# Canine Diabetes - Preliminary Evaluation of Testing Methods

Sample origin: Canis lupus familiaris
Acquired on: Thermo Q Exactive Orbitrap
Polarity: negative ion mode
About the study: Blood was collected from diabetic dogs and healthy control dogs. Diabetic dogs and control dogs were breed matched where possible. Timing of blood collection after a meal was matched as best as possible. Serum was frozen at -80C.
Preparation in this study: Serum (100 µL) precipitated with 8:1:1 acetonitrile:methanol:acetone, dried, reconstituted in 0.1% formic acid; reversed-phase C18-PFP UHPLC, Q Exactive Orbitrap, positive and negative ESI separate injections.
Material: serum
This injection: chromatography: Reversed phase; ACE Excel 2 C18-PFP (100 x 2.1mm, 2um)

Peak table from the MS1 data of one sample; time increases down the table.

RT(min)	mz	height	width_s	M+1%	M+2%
9.58	221.0794	2.3e5	2	11	-
9.58	93.0075	1.1e5	3	-	-
9.58	243.1236	1.1e5	2	16	-
9.58	88.9877	1.9e5	1	-	-
9.58	157.0870	1.1e5	3	10	-
9.59	198.1135	1.2e5	2	-	-
9.59	387.1674	1.2e5	2	24	-
9.59	514.2844	7.2e4	3	31	-
9.60	93.0074	9.6e4	1	-	-
9.60	384.1486	8.9e4	3	25	-
9.60	92.9276	8.0e4	10	-	-
9.60	403.1614	6.0e4	4	27	-
9.62	357.1013	2.5e5	5	18	5
9.63	194.0457	3.0e5	2	12	-
9.63	93.0074	1.1e5	2	-	-
9.64	343.2123	9.7e4	3	19	-
9.64	146.9661	8.6e4	87	-	-
9.64	393.1953	6.1e4	4	21	-
9.65	227.0020	1.1e5	6	12	-
9.65	453.1766	3.6e5	2	26	5
9.66	93.0075	1.1e5	2	-	-
9.68	88.9877	3.1e5	3	-	-
9.68	109.0406	1.7e5	3	-	-
9.68	122.0362	1.5e5	1	-	-
9.68	145.0518	1.3e5	3	-	-
9.68	136.0516	1.1e5	1	-	-
9.68	88.0036	9.5e4	7	-	-
9.68	107.0361	8.9e4	2	-	-
9.68	125.0356	7.5e4	3	-	-
9.68	110.0359	7.5e4	3	-	-
9.68	163.0625	7.4e4	2	-	-
9.68	120.0567	7.3e4	5	-	-
9.68	148.0516	7.0e4	1	-	-
9.69	167.1294	1.5e5	2	-	-
9.69	198.1134	1.1e5	2	10	-
9.69	93.0074	1.1e5	3	-	-
9.69	227.0901	1.0e5	2	14	-
9.69	237.1131	1.5e5	3	13	-
9.70	317.1240	7.3e4	3	-	-
9.71	422.1391	9.9e4	2	22	-
9.71	92.9276	1.8e5	6	-	-
9.71	180.8996	1.2e5	140	-	-
9.71	94.9247	1.2e5	1	-	-
9.71	128.9597	9.1e4	1	-	-
9.72	189.1132	9.5e4	16	-	-
9.73	144.0455	3.9e5	3	-	-
9.73	257.1394	6.3e4	3	12	-
9.74	92.0250	2.0e5	88	-	-
9.74	270.1169	8.9e4	2	-	-
9.74	171.1027	1.0e5	17	-	-
9.75	98.0244	8.0e4	14	-	-
9.76	236.0960	6.5e4	5	14	-
9.77	393.1950	1.2e5	3	24	-
9.80	180.0665	9.2e4	2	14	-
9.81	93.0074	1.0e5	1	-	-
9.82	248.9603	1.7e5	88	-	-
9.82	129.9758	1.6e5	87	-	-
9.82	93.0074	1.0e5	2	-	-
9.82	272.0961	9.0e4	3	19	-
9.83	303.1449	1.1e5	2	14	-
9.84	243.0330	9.0e4	4	-	-
9.84	344.0887	6.3e4	5	-	-
9.85	223.0951	3.5e5	2	9	-
9.85	285.0655	6.9e4	2	-	-
9.86	343.0855	3.7e5	4	-	-
9.86	357.1012	9.5e4	4	19	-
9.86	274.1119	6.1e4	4	15	-
9.86	88.0036	1.1e5	15	-	-
9.86	267.1237	6.5e4	2	-	-
9.88	407.2074	5.3e5	2	25	4
9.88	397.1786	2.5e5	2	24	32
9.88	214.1448	1.8e5	2	12	-
9.88	475.1945	1.0e5	2	27	-
9.90	211.0976	9.1e4	2	12	-
9.90	229.0617	1.3e5	2	13	-
9.90	151.0400	1.2e5	2	-	-
9.90	183.0662	7.4e4	2	-	-
9.91	283.0257	6.3e4	5	15	-
9.92	207.0696	7.0e4	6	-	-
9.92	443.1560	6.5e4	3	-	-
9.93	213.0228	3.2e5	5	12	-
9.93	92.9276	6.3e4	4	-	-
9.93	235.0950	1.9e5	2	14	-
9.93	343.2124	1.5e5	2	20	-
9.94	192.9284	8.7e4	42	-	-
9.94	258.9156	7.7e4	140	-	-
9.95	146.9234	9.2e4	41	-	-
9.96	88.9877	3.7e5	5	-	-
9.96	415.1429	1.9e5	5	22	-
9.96	98.0245	8.7e4	10	-	-
9.96	136.0517	8.0e4	4	-	-
9.96	347.1246	3.1e5	3	22	-
9.96	226.0271	2.1e5	2	10	-
9.96	178.0510	1.9e5	2	-	-
9.96	199.0081	1.5e5	2	9	29
9.96	305.0880	1.4e5	2	15	-
9.96	241.1081	1.2e5	2	13	-
9.96	199.0975	5.9e4	2	-	-
9.97	209.0368	3.2e5	2	10	-
9.97	277.0242	1.2e5	2	11	-
9.98	140.0432	4.7e5	3	-	-
9.98	171.1027	4.6e5	3	10	-
9.98	582.2709	6.1e4	2	-	-
9.98	148.0516	6.0e4	1	-	-
9.98	137.0244	5.5e5	3	6	-
9.98	122.0361	9.8e4	3	-	-
9.98	444.1570	6.8e4	1	-	-
9.99	214.1445	4.2e5	2	12	-
9.99	400.0486	7.4e4	4	-	-
9.99	416.0938	4.3e5	4	-	-
9.99	245.0560	6.8e4	2	-	-
9.99	225.0026	6.0e4	4	-	-
9.99	255.1601	2.1e5	2	-	-
9.99	158.8466	7.4e4	2	-	-
10.00	405.9916	4.7e5	2	-	-
10.00	426.0488	1.8e5	3	-	-
10.00	350.1116	1.3e5	3	-	-
10.00	134.0611	8.3e4	4	-	-
10.00	379.0998	7.3e4	2	-	-
10.00	107.0495	4.5e5	2	7	-
10.00	886.3360	3.5e5	2	53	-
10.00	407.9880	2.9e5	2	-	-
10.00	340.0745	2.2e5	3	-	-
10.00	651.2151	1.2e5	3	-	-
10.00	651.1411	1.1e5	2	33	-
10.00	400.0775	9.3e4	2	-	-
10.00	206.3547	8.6e4	2	-	-
10.00	503.2408	8.3e4	2	-	-
10.00	896.2906	8.1e4	1	32	-
10.00	98.9955	8.0e4	2	-	-
10.00	170.8332	7.1e4	2	-	-
10.00	817.3930	6.8e4	2	52	-
10.00	645.1977	3.3e5	2	34	-
10.00	880.3190	3.2e5	2	47	12
10.00	599.2015	9.0e4	1	-	-
10.00	280.6101	7.9e4	1	-	-
10.00	713.1845	7.2e4	2	-	-
10.00	661.1713	6.9e4	2	-	-
10.01	222.1133	5.3e5	2	10	-
10.01	378.0951	3.2e5	2	-	-
10.01	164.8362	3.1e5	2	-	-
10.01	155.0714	9.2e4	4	-	-
10.01	406.9947	8.3e4	2	-	-
10.01	361.1512	7.3e4	2	-	-
10.01	259.1558	6.3e4	1	-	-
10.01	228.1602	4.4e5	2	18	-
10.01	365.0961	2.3e5	3	-	-
10.01	213.1128	2.3e5	2	-	-
10.01	408.9906	6.6e4	2	-	-
10.01	653.1389	5.9e4	1	-	-
10.02	376.1066	1.6e5	3	-	-
10.02	364.1636	9.2e4	3	-	-
10.02	193.0887	7.2e4	7	-	-
10.02	478.0642	1.6e5	4	13	-
10.02	417.0965	9.2e4	1	-	-
10.02	239.0919	9.0e4	5	-	-
10.02	172.8677	7.0e4	15	-	-
10.02	484.0821	6.0e4	1	-	-
10.03	173.1182	5.2e5	3	11	-
10.03	319.1296	5.5e5	4	18	-
10.03	351.0180	8.1e4	3	22	-
10.04	317.1237	6.0e4	2	-	-
10.04	269.1394	4.3e5	2	15	-
10.04	211.0974	1.1e5	3	-	-
10.04	225.1130	1.1e5	3	15	-
10.04	237.0766	7.1e4	2	-	-
10.05	158.9785	1.9e5	84	-	-
10.05	93.0075	1.1e5	14	-	-
10.05	260.1137	6.2e4	2	-	-
10.06	164.9272	5.1e5	83	-	-
10.06	347.2438	2.5e5	2	21	-
10.07	101.0242	8.4e4	84	-	-
10.07	405.1917	1.5e5	2	25	-
10.07	395.1629	1.3e5	2	26	34
10.07	98.0244	8.6e4	7	-	-
10.08	178.9489	1.1e5	84	-	-
10.08	180.9730	4.0e5	83	4	-
10.08	178.0509	9.2e4	2	-	-
10.08	249.0225	6.5e4	2	-	-
10.08	242.9433	5.1e5	83	-	-
10.08	415.1974	1.4e5	2	21	-
10.08	253.0175	1.2e5	6	14	-
10.09	379.0831	2.8e5	5	19	5
10.10	180.8996	1.1e5	51	-	-
10.10	152.9786	7.0e4	45	-	-
10.11	166.9243	1.7e5	83	-	-
10.12	213.1132	1.2e5	5	-	-
10.12	310.9309	1.1e5	50	8	-
10.12	170.9442	9.0e4	51	-	-
10.13	175.9594	1.6e5	84	-	-
10.13	485.1776	1.2e5	2	27	-
10.14	213.0227	5.3e5	5	10	4
10.14	244.9948	1.4e5	5	-	-
10.14	143.0354	7.7e4	4	-	-
10.15	232.9146	8.7e4	51	-	-
10.15	309.1014	6.4e4	5	13	-
10.16	391.1892	2.2e5	4	21	-
10.17	98.0245	8.8e4	3	-	-
10.17	453.1766	1.5e5	5	24	-
10.18	276.1273	1.7e5	8	16	-
